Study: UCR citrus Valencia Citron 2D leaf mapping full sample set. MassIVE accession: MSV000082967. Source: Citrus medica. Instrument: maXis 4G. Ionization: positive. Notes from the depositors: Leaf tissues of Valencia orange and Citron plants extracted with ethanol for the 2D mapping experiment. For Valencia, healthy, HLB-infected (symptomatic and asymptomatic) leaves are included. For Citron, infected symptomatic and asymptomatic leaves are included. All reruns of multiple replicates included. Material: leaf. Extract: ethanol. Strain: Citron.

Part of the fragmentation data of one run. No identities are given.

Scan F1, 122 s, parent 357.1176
m/z | norm. int.
97.0268 | 7.3
129.0976 | 4.9
147.0453 | 16.8
148.0432 | 8.2
194.1199 | 3.7
203.0685 | 3.4
212.0190 | 4.5
212.0962 | 4.3
226.9695 | 4.9
229.0293 | 4.5
231.0508 | 5.6
235.0339 | 3.0
268.9700 | 4.1
282.9724 | 4.9
283.9941 | 9.2
284.2002 | 5.2
285.0414 | 3.2
286.9473 | 5.6
287.0765 | 3.9
289.0428 | 7.5
312.9363 | 4.1
313.1151 | 8.4
321.1643 | 4.9
335.9990 | 5.6
337.1010 | 3.7
339.1330 | 4.5
341.0426 | 5.6
344.8850 | 2.6
347.0956 | 4.1
348.0808 | 4.3
355.1184 | 4.9
357.1153 | 100.0

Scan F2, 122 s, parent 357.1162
m/z | norm. int.
89.0594 | 6.7
119.0419 | 5.0
133.9712 | 6.1
148.0483 | 4.5
197.9882 | 6.7
217.9564 | 3.6
231.0916 | 8.9
245.0751 | 8.6
253.0850 | 6.7
256.8848 | 8.1
257.1048 | 7.2
270.9998 | 6.4
271.0448 | 7.2
271.1053 | 8.9
287.0527 | 6.1
289.0624 | 15.6
295.0472 | 4.7
299.1156 | 4.5
309.0553 | 3.6
313.1038 | 8.4
313.1320 | 17.0
314.1378 | 5.0
336.0157 | 7.0
340.1051 | 4.5
352.3218 | 4.5
355.0756 | 7.5
357.1183 | 100.0

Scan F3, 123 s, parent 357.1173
m/z | norm. int.
125.0595 | 8.7
147.0448 | 11.4
156.9600 | 8.2
157.0867 | 7.9
167.0547 | 7.6
192.0560 | 6.1
212.9966 | 7.6
245.0681 | 6.7
245.9864 | 12.0
251.0440 | 4.7
253.9829 | 8.5
257.1038 | 6.1
269.9457 | 7.0
276.9460 | 6.1
300.1021 | 8.2
313.1216 | 28.3
315.9708 | 4.4
319.0397 | 6.7
324.8954 | 6.4
325.0666 | 11.4
334.2282 | 6.4
339.1309 | 5.0
345.1287 | 7.6
357.1156 | 100.0

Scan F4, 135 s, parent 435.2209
m/z | norm. int.
189.9766 | 10.7
189.9936 | 8.2
255.1546 | 6.9
280.9542 | 7.2
299.8296 | 6.2
373.2047 | 10.3
377.9652 | 8.2
432.7488 | 5.5
435.2218 | 100.0

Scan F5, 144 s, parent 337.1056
m/z | norm. int.
140.9968 | 9.8
177.0438 | 5.1
201.1105 | 5.9
213.0360 | 12.5
217.0429 | 5.5
218.9979 | 5.1
236.9367 | 5.9
247.0632 | 6.3
250.1575 | 10.2
253.0310 | 6.7
253.0783 | 9.4
264.9195 | 6.3
267.0807 | 9.4
275.9064 | 4.7
277.1071 | 7.8
288.0570 | 7.5
292.9883 | 11.8
294.9339 | 14.5
313.9589 | 11.0
314.8780 | 5.5
317.8627 | 10.2
319.0999 | 9.4
326.3459 | 7.5
331.2202 | 12.5
334.8825 | 10.2
337.1044 | 100.0

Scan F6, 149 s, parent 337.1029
m/z | norm. int.
95.0570 | 8.7
141.9748 | 9.7
161.0602 | 9.4
169.0206 | 3.7
172.0737 | 7.7
189.9671 | 7.4
191.0105 | 7.4
206.9182 | 6.7
212.9149 | 7.7
234.9868 | 8.4
243.0545 | 7.7
268.1382 | 6.4
275.9891 | 6.4
276.0557 | 5.3
279.8179 | 5.3
280.9217 | 8.7
289.0362 | 9.4
292.1569 | 7.4
307.8895 | 8.7
311.0929 | 9.4
313.2016 | 4.7
335.2310 | 11.4
337.1039 | 100.0

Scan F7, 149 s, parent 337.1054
m/z | norm. int.
113.0176 | 4.1
123.1200 | 8.5
178.0251 | 6.8
187.0315 | 3.6
191.0951 | 7.4
197.0452 | 6.8
214.9113 | 6.6
214.9956 | 4.6
228.9622 | 6.0
242.8835 | 3.3
255.9952 | 4.6
256.0355 | 4.6
258.0394 | 4.6
270.9120 | 4.6
271.0559 | 6.8
280.9530 | 6.3
296.9148 | 3.6
307.0971 | 6.0
315.8427 | 6.6
317.0132 | 5.7
318.3358 | 6.8
319.9113 | 6.6
330.9628 | 4.9
331.2143 | 4.4
337.1046 | 100.0

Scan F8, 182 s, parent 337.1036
m/z | norm. int.
80.9460 | 8.0
87.0443 | 12.7
119.0443 | 9.8
147.0476 | 6.5
150.0648 | 10.9
166.9984 | 6.2
167.9937 | 10.9
174.9691 | 6.9
177.0676 | 9.8
178.0806 | 9.5
179.1038 | 9.1
207.0630 | 4.7
214.9431 | 10.2
219.0090 | 9.8
239.0973 | 5.1
251.0338 | 5.8
252.0160 | 11.6
268.9751 | 10.9
272.0461 | 6.9
276.9947 | 8.4
281.0294 | 9.8
281.8837 | 7.3
285.9337 | 7.6
288.0902 | 4.7
290.0100 | 9.5
290.9935 | 6.5
291.0430 | 6.5
303.9199 | 6.9
313.0371 | 7.6
335.0194 | 6.9
337.1056 | 100.0

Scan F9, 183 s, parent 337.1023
m/z | norm. int.
99.9873 | 7.4
161.0544 | 10.3
172.9888 | 5.3
184.0175 | 5.9
214.0053 | 12.7
221.1504 | 5.3
227.9000 | 8.9
231.0527 | 6.8
246.0526 | 4.7
262.9930 | 7.1
268.0535 | 11.5
273.0233 | 6.8
277.0371 | 5.9
277.1467 | 6.5
278.9213 | 6.2
279.1150 | 8.6
285.0442 | 8.3
291.9618 | 8.3
292.0590 | 7.4
294.1051 | 10.9
302.1590 | 5.6
304.9854 | 7.7
308.0908 | 8.9
311.1362 | 6.5
316.0414 | 7.1
316.9484 | 8.3
317.1698 | 4.7
320.9613 | 5.3
323.0542 | 11.2
329.1655 | 8.6
335.2427 | 7.7
337.1067 | 100.0

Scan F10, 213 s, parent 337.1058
m/z | norm. int.
153.0044 | 9.7
162.9665 | 8.1
185.9723 | 7.7
194.0351 | 14.9
195.9102 | 5.2
200.0262 | 8.5
234.0945 | 10.1
244.0823 | 5.2
254.9911 | 8.5
274.0576 | 5.6
286.6828 | 12.1
288.1129 | 13.3
293.9687 | 9.7
294.8734 | 7.3
294.9012 | 8.1
294.9564 | 12.9
316.0385 | 8.1
318.8896 | 6.5
329.0177 | 6.9
331.0728 | 10.1
334.9102 | 12.5
335.1898 | 14.1
335.2203 | 8.5
337.1057 | 100.0

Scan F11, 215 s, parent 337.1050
m/z | norm. int.
156.0872 | 11.6
188.1017 | 4.5
193.0338 | 9.9
206.9337 | 12.5
207.0232 | 6.9
229.0340 | 4.2
233.0459 | 9.6
235.0695 | 5.1
245.9964 | 7.8
249.0487 | 6.3
253.2155 | 5.4
256.0371 | 9.3
260.9724 | 5.7
268.0918 | 3.9
272.9029 | 4.8
296.9022 | 7.2
309.9041 | 5.1
313.2108 | 7.8
325.1779 | 6.6
327.0607 | 7.8
335.1474 | 5.1
337.1076 | 100.0

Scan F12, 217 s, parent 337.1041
m/z | norm. int.
177.0509 | 11.3
189.0621 | 14.6
200.0388 | 10.9
213.1160 | 7.5
231.0353 | 7.1
242.0410 | 13.0
258.9539 | 10.0
261.0138 | 10.9
262.0614 | 14.2
267.0223 | 10.5
274.8980 | 6.7
278.1388 | 7.9
280.9958 | 7.9
287.8720 | 7.5
308.1010 | 6.3
317.9315 | 7.5
337.1036 | 100.0

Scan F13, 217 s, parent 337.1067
m/z | norm. int.
145.0176 | 7.1
147.0498 | 7.1
165.9516 | 5.4
168.0240 | 3.4
177.0560 | 3.9
226.9651 | 6.8
257.1347 | 6.6
274.0341 | 5.4
276.9845 | 6.6
289.9046 | 4.4
291.1733 | 6.4
313.0600 | 7.3
320.9999 | 5.4
328.0577 | 8.6
329.0227 | 5.4
331.7357 | 3.9
337.1047 | 100.0

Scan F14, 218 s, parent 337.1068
m/z | norm. int.
147.0410 | 4.2
155.0346 | 6.5
158.9960 | 7.7
177.0502 | 9.0
183.0333 | 6.5
215.9895 | 9.7
217.0032 | 5.5
219.0541 | 5.8
250.9655 | 8.7
252.9632 | 5.5
268.0441 | 8.7
276.0716 | 9.7
276.8813 | 6.8
279.1174 | 6.8
293.1221 | 7.7
317.8802 | 6.1
319.2767 | 6.1
332.9926 | 9.0
335.1075 | 11.3
335.3859 | 6.5
337.1050 | 100.0

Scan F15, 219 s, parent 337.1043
m/z | norm. int.
81.0693 | 7.2
86.0987 | 9.5
116.9983 | 10.8
129.0719 | 7.8
139.0075 | 9.5
147.1010 | 8.5
158.0130 | 7.8
189.0020 | 7.2
194.9832 | 4.2
218.8633 | 8.5
235.9612 | 7.2
236.1142 | 9.8
243.9154 | 4.2
245.9655 | 10.5
253.0247 | 8.2
264.9966 | 10.5
269.8499 | 6.5
283.0451 | 7.5
287.9502 | 8.5
290.9219 | 5.9
308.0379 | 5.2
314.8615 | 5.6
315.0106 | 3.6
319.0524 | 7.8
329.1978 | 7.2
337.1039 | 100.0

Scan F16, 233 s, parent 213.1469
m/z | norm. int.
84.9590 | 7.0
115.0753 | 8.9
125.9852 | 5.8
125.9997 | 13.6
131.9355 | 6.2
136.1220 | 7.8
139.0338 | 8.1
142.9849 | 8.9
145.1089 | 7.4
149.9393 | 6.2
167.1441 | 10.9
172.9787 | 7.0
173.9591 | 12.0
174.9859 | 10.1
176.0276 | 10.1
182.9637 | 12.0
184.9492 | 13.2
185.9718 | 11.6
186.0311 | 7.0
192.0957 | 12.0
192.9501 | 8.5
195.1191 | 19.0
203.1068 | 10.9
208.0661 | 8.5
209.0683 | 4.7
210.9617 | 7.0
213.1451 | 100.0

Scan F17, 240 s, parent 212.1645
m/z | norm. int.
82.0313 | 12.5
102.9499 | 7.9
115.9869 | 10.0
116.9960 | 6.5
125.9841 | 5.7
126.9530 | 6.1
133.0947 | 12.5
135.1068 | 6.5
136.1229 | 14.7
136.9931 | 7.5
143.9999 | 7.2
146.9569 | 6.8
149.0521 | 9.0
149.9356 | 9.0
153.1152 | 12.5
157.0178 | 4.7
161.0352 | 13.6
169.9980 | 8.6
171.9602 | 8.2
178.0463 | 7.2
190.9216 | 6.8
192.9451 | 6.5
212.1672 | 100.0

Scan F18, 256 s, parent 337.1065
m/z | norm. int.
80.9477 | 13.8
120.0795 | 10.9
132.0618 | 8.8
157.9947 | 12.5
174.0028 | 5.9
177.0013 | 8.4
178.0134 | 15.1
186.9863 | 13.0
239.1001 | 7.5
248.9292 | 13.4
256.9183 | 5.9
260.9218 | 5.0
274.0735 | 13.4
277.0942 | 10.5
285.0023 | 13.0
292.9088 | 5.0
297.0490 | 7.5
309.0793 | 12.5
320.9510 | 17.2
329.8709 | 13.0
333.8740 | 9.2
337.1034 | 100.0

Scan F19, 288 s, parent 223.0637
m/z | norm. int.
151.0222 | 4.0
155.0149 | 2.3
158.9514 | 5.1
159.9734 | 5.6
177.9832 | 3.0
180.9880 | 3.0
190.9991 | 4.2
191.1635 | 5.9
192.9506 | 6.1
195.0002 | 5.8
196.9902 | 4.2
201.9827 | 4.0
207.0340 | 28.7
208.0301 | 2.3
209.0105 | 19.1
210.0149 | 10.0
217.9862 | 4.0
223.0629 | 100.0

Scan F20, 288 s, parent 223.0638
m/z | norm. int.
155.9758 | 8.3
159.9719 | 10.2
169.0351 | 10.7
178.9682 | 11.6
189.1034 | 8.3
190.9996 | 9.3
205.0042 | 12.0
206.9901 | 8.8
207.0316 | 76.9
209.0078 | 51.9
212.9869 | 7.9
223.0658 | 100.0

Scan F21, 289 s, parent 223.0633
m/z | norm. int.
120.9780 | 15.7
162.9105 | 20.2
184.9397 | 11.2
191.0010 | 17.9
209.0143 | 33.6
223.0668 | 100.0

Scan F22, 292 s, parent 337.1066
m/z | norm. int.
119.0481 | 9.6
137.9735 | 11.7
147.0847 | 8.5
172.0580 | 5.3
186.9147 | 6.4
219.8755 | 6.4
222.0028 | 7.5
222.9445 | 8.9
238.9202 | 8.2
246.0056 | 10.0
260.0961 | 11.0
277.1461 | 7.8
289.0139 | 7.1
297.1862 | 11.0
315.0464 | 13.5
326.0418 | 6.8
326.9198 | 12.8
331.2203 | 11.0
332.9607 | 5.0
335.0216 | 10.3
335.0421 | 12.1
337.1037 | 100.0

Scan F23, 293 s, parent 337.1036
m/z | norm. int.
119.9956 | 8.6
136.0102 | 10.9
152.9518 | 10.5
157.9915 | 10.1
181.0853 | 11.6
219.0550 | 11.6
221.9812 | 10.1
238.1131 | 8.2
257.1508 | 4.5
261.0356 | 10.1
268.1920 | 4.9
274.8809 | 5.2
275.1464 | 6.4
282.9212 | 11.6
288.0177 | 10.1
309.9788 | 6.7
316.9275 | 6.0
329.9645 | 15.4
332.8729 | 7.1
335.1532 | 6.0
335.2169 | 7.1
337.1058 | 100.0

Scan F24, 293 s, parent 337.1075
m/z | norm. int.
84.0479 | 8.7
131.0019 | 9.1
158.9212 | 9.1
169.9457 | 7.0
202.0977 | 6.3
242.0725 | 7.7
247.8909 | 7.0
258.8855 | 8.7
261.9289 | 5.2
262.1024 | 9.8
270.0095 | 7.7
272.0839 | 7.0
274.9408 | 9.1
278.1656 | 7.3
282.0899 | 9.4
283.9085 | 8.0
284.9814 | 7.0
290.9933 | 7.7
294.1019 | 10.1
294.9966 | 7.3
296.0090 | 10.8
309.9606 | 7.7
311.9137 | 4.9
320.0533 | 7.7
323.8872 | 7.7
331.2145 | 9.1
337.1061 | 100.0

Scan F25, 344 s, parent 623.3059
m/z | norm. int.
235.0565 | 8.0
240.8414 | 9.4
252.9489 | 11.1
285.0874 | 5.9
309.9583 | 12.5
323.0324 | 9.0
323.1466 | 100.0
409.7937 | 5.9
410.8151 | 12.2
418.9284 | 5.6
440.2932 | 7.3
498.8940 | 9.0
499.5726 | 9.7
507.9284 | 9.0
540.0087 | 9.4
567.3707 | 6.6
585.4726 | 8.7
593.6523 | 7.6

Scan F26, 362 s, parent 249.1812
m/z | norm. int.
98.9779 | 7.7
140.9968 | 5.3
150.0892 | 6.5
150.9603 | 6.2
158.0123 | 5.9
159.0064 | 10.5
163.0389 | 10.2
167.1040 | 9.6
176.0106 | 5.3
177.0867 | 5.6
178.9523 | 8.1
186.0855 | 9.0
188.9539 | 8.1
192.0396 | 12.7
193.0415 | 4.6
195.0929 | 5.0
197.0122 | 8.7
202.0872 | 7.1
203.9380 | 5.3
207.0285 | 5.0
207.1354 | 5.9
209.9976 | 8.4
214.0267 | 7.7
219.0438 | 5.3
222.8969 | 6.2
230.1422 | 4.6
233.9526 | 8.4
239.0382 | 7.7
249.1824 | 100.0

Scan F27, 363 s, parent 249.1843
m/z | norm. int.
117.9959 | 11.7
140.9270 | 10.8
145.0258 | 12.1
149.0144 | 6.9
169.9495 | 11.3
172.1008 | 12.5
176.9735 | 10.0
188.0747 | 9.5
192.0688 | 10.4
224.9587 | 5.2
239.1044 | 10.8
249.1847 | 100.0

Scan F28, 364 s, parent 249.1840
m/z | norm. int.
89.0598 | 10.2
137.0044 | 11.7
152.9928 | 10.2
160.0460 | 11.3
174.0140 | 9.8
179.0610 | 10.5
187.0036 | 11.3
188.9977 | 15.6
193.1041 | 9.4
193.9635 | 12.5
203.0235 | 8.6
203.9138 | 17.2
207.0956 | 9.4
209.0079 | 10.5
221.0402 | 12.9
224.9641 | 8.6
225.0146 | 5.5
228.0247 | 9.0
231.1513 | 6.6
235.1322 | 10.9
237.9884 | 7.0
241.0553 | 5.1
244.9837 | 14.8
246.2414 | 8.6
246.8089 | 8.6
249.1824 | 100.0

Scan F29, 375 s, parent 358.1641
m/z | norm. int.
79.0502 | 4.5
81.0298 | 6.5
101.0230 | 2.6
147.0293 | 6.3
149.0104 | 6.5
156.0389 | 13.2
158.0329 | 5.3
159.0089 | 3.2
177.0060 | 4.3
190.9514 | 4.7
205.0160 | 3.4
210.0181 | 4.5
237.0602 | 10.5
255.0399 | 5.3
262.9293 | 4.3
272.9276 | 4.5
277.1333 | 22.7
278.1353 | 4.7
279.0387 | 10.7
279.7755 | 2.8
280.8724 | 4.9
293.0550 | 11.2
309.9942 | 4.1
311.0682 | 4.9
312.0739 | 5.1
318.9192 | 4.5
321.0310 | 6.7
323.0842 | 3.6
333.1377 | 7.9
333.4118 | 6.5
335.1918 | 9.7
335.8717 | 4.9
340.2318 | 5.7
353.1104 | 4.3
358.1651 | 100.0

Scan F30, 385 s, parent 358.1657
m/z | norm. int.
81.0711 | 4.0
109.0713 | 2.4
116.0031 | 3.6
121.1081 | 2.9
131.0019 | 2.6
132.9694 | 2.5
149.0267 | 2.8
156.0430 | 4.1
158.9962 | 2.2
159.1168 | 2.5
165.0407 | 3.0
167.0264 | 3.0
182.0355 | 3.1
191.9997 | 2.3
195.0228 | 2.5
203.9396 | 2.8
219.0240 | 2.5
219.9084 | 2.3
228.0601 | 8.9
230.0173 | 2.3
233.1793 | 2.4
251.0474 | 3.4
275.0334 | 2.7
277.1403 | 20.2
289.1489 | 3.7
293.0545 | 3.4
304.1559 | 2.3
306.1442 | 3.3
311.0692 | 9.8
312.0621 | 2.8
317.1864 | 3.0
327.0345 | 3.3
335.2693 | 2.5
338.8757 | 2.9
339.1697 | 2.4
358.1668 | 100.0

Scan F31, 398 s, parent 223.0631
m/z | norm. int.
75.0330 | 15.0
130.9764 | 17.3
137.0598 | 18.8
137.9563 | 15.0
145.1047 | 23.3
158.0059 | 24.8
159.9646 | 17.3
164.0483 | 19.5
169.9866 | 31.6
173.9611 | 15.0
179.0015 | 12.0
182.1084 | 14.3
183.0202 | 22.6
185.0678 | 18.8
186.0308 | 22.6
187.9564 | 9.0
194.0497 | 14.3
200.0013 | 13.5
200.9557 | 13.5
201.9688 | 19.5
203.0114 | 30.1
207.0480 | 10.5
223.0658 | 100.0

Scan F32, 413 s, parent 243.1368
m/z | norm. int.
107.0899 | 5.9
124.1180 | 5.0
148.8927 | 4.2
158.0117 | 4.5
160.0058 | 4.7
163.0719 | 6.1
165.0858 | 5.9
171.0332 | 3.3
174.9014 | 6.6
177.9566 | 4.2
179.0158 | 3.5
185.0291 | 7.1
190.9623 | 5.2
194.9809 | 6.1
195.9783 | 5.0
208.0053 | 2.6
215.0266 | 4.7
215.0415 | 7.1
222.8990 | 6.8
239.9702 | 3.5
243.1366 | 100.0

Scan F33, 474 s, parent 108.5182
m/z | norm. int.
78.0005 | 9.4
86.0076 | 49.8
87.0041 | 100.0
88.0257 | 17.3
96.0095 | 63.1
97.0081 | 55.7
97.0281 | 76.9
99.0126 | 12.9
99.9473 | 9.4
103.0169 | 14.5
106.0355 | 22.4

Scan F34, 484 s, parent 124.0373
m/z | norm. int.
80.9299 | 11.2
124.0368 | 100.0

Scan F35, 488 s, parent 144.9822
m/z | norm. int.
84.9650 | 8.5
121.9651 | 100.0
122.9720 | 5.9
123.9537 | 6.8
131.9655 | 10.1
144.9837 | 68.4

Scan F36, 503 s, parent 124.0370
m/z | norm. int.
84.9578 | 34.2
102.9468 | 19.2
124.0374 | 100.0

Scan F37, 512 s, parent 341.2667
m/z | norm. int.
115.9999 | 4.6
137.0548 | 10.3
217.1555 | 6.7
279.8606 | 2.5
311.8192 | 4.6
341.2671 | 100.0

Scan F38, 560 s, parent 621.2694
m/z | norm. int.
190.0052 | 3.4
233.0270 | 4.0
254.9239 | 5.3
261.0481 | 3.7
264.8400 | 3.5
275.9518 | 3.4
299.1848 | 3.2
328.9114 | 5.3
392.9887 | 3.5
401.1579 | 5.8
420.2409 | 3.4
433.2075 | 7.2
434.0332 | 4.3
449.1959 | 3.5
449.8297 | 3.8
454.8082 | 3.8
455.1446 | 3.8
455.8639 | 3.4
461.1896 | 3.7
473.1961 | 4.3
474.7681 | 4.3
494.9822 | 3.4
499.3463 | 3.4
505.2253 | 3.0
516.8490 | 4.2
519.2308 | 3.4
521.2558 | 3.0
529.8618 | 3.0
533.9826 | 3.0
536.7649 | 4.2
547.2322 | 10.1
548.2135 | 3.2
603.2740 | 4.0
618.2658 | 4.0
618.4393 | 4.0
621.2720 | 100.0

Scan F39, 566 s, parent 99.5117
m/z | norm. int.
82.9262 | 10.6
87.0040 | 15.0
88.0031 | 11.5
97.0097 | 100.0
97.0261 | 15.9
98.0030 | 11.1

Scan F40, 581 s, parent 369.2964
m/z | norm. int.
216.9609 | 6.1
242.8929 | 8.2
325.1619 | 10.0
331.9989 | 4.3
369.2916 | 100.0
